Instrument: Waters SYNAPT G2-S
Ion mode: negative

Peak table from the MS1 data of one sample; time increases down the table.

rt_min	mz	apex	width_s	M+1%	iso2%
13.88	151.887	3.9e2	33	-	-
13.89	226.918	4.9e2	19	-	-
13.89	338.815	3.8e2	26	-	-
13.89	272.830	2.9e2	12	-	-
13.91	153.902	3.7e2	24	-	-
13.91	390.775	3.4e2	29	-	-
13.91	377.794	3.4e2	29	-	-
13.91	309.868	3.2e2	28	-	-
13.91	400.784	2.3e2	17	-	-
13.96	250.844	3.2e2	30	-	-
13.97	179.883	2.7e2	33	-	-
13.99	365.806	5.9e2	41	-	-
13.99	271.833	3.8e2	7	-	-
13.99	341.842	2.2e2	15	-	-
14.02	315.825	1.0e3	50	-	-
14.02	368.792	5.7e2	32	-	-
14.02	287.830	4.1e2	12	-	-
14.02	167.882	2.5e2	8	-	-
14.04	367.786	7.6e2	37	-	-
14.08	322.842	4.3e2	22	-	-
14.08	456.803	3.6e2	29	-	-
14.08	358.841	3.1e2	16	-	-
14.09	291.864	4.8e2	13	-	-
14.09	406.740	2.4e2	11	-	-
14.12	384.754	2.5e2	12	-	-
14.12	411.970	2.2e2	11	-	-
14.14	300.860	3.4e2	10	-	-
14.19	345.803	3.4e2	12	-	-
14.19	245.842	2.7e2	31	-	-
14.21	186.929	6.8e2	19	-	-
14.21	221.841	3.4e2	22	-	-
14.21	136.922	3.3e2	17	-	-
14.21	195.912	2.8e2	8	-	-
14.21	182.909	2.3e2	7	-	-
14.22	249.835	3.4e2	40	-	-
14.26	368.798	2.8e2	7	-	-
14.28	503.698	2.5e2	9	-	-
14.30	271.835	3.5e2	31	-	-
14.30	374.802	3.4e2	19	-	-
14.30	450.782	2.8e2	11	-	-
14.32	390.779	3.9e2	8	-	-
14.32	429.754	2.3e2	28	-	-
14.34	194.927	5.1e2	31	-	-
14.41	352.821	7.0e2	33	-	-
14.44	345.806	3.3e2	18	-	-
14.46	218.905	5.7e2	12	-	-
14.49	472.774	2.5e2	23	-	-
14.50	316.825	2.7e2	10	-	-
14.50	234.872	2.4e2	32	-	-
14.54	257.819	4.0e2	9	-	-
14.54	450.787	3.6e2	41	-	-
14.56	390.781	2.2e2	7	-	-
14.59	248.842	4.5e2	11	-	-
14.59	235.925	3.8e2	25	-	-
14.59	280.874	2.2e2	8	-	-
14.61	194.929	3.4e2	8	-	-
14.61	162.893	2.4e2	12	-	-
14.62	456.801	3.0e2	8	-	-
14.64	219.846	5.3e2	31	-	-
14.67	112.986	2.3e2	8	-	-
14.67	332.835	2.2e2	20	-	-
14.81	153.904	3.1e2	6	-	-
14.85	316.825	3.4e2	12	-	-
14.85	411.976	2.5e2	7	-	-
14.87	235.923	2.9e2	8	-	-
